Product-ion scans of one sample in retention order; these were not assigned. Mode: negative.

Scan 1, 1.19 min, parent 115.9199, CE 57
(52.2614, 6)
(65.1410, 7)
(99.9249, 92)
(103.4750, 7)
(110.3188, 7)
(115.9200, 100)

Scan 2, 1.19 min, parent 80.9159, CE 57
(72.0303, 1)
(80.9159, 100)

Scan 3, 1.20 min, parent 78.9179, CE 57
(63.9437, 1)
(78.9180, 100)

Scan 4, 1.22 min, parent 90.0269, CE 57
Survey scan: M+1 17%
(56.2270, 22)
(56.4382, 21)
(71.0789, 22)
(71.1922, 26)
(79.0659, 24)
(90.0266, 100)

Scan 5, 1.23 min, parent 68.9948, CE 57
(50.2355, 7)
(52.0342, 6)
(61.9410, 6)
(68.9948, 100)

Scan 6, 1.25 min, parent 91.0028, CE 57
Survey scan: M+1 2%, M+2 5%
(59.4590, 100)
(75.5126, 94)

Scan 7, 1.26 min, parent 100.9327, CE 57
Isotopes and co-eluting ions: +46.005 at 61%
(58.5257, 37)
(63.7522, 38)
(71.0088, 36)
(82.5492, 40)
(100.9325, 100)

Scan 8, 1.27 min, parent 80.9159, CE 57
(80.9159, 100)

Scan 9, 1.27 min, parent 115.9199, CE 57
(89.0730, 7)
(99.9248, 81)
(115.9199, 100)

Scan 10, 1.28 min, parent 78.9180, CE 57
(78.9180, 100)

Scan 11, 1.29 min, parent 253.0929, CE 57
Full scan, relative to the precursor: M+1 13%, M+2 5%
(78.9177, 26)
(80.9160, 100)
(154.9796, 11)
(172.9907, 30)

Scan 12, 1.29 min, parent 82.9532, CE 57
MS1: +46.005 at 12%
(55.9681, 1)
(66.9583, 11)
(75.9856, 1)
(82.9532, 100)

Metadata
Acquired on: Thermo Q Exactive HF hybrid Orbitrap
Treatment: Pinacidilmonohydrate
Dose: 20 µM
Material: bacterial growth medium
Medium: Brain Heart Infusion
Run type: medium control
Sample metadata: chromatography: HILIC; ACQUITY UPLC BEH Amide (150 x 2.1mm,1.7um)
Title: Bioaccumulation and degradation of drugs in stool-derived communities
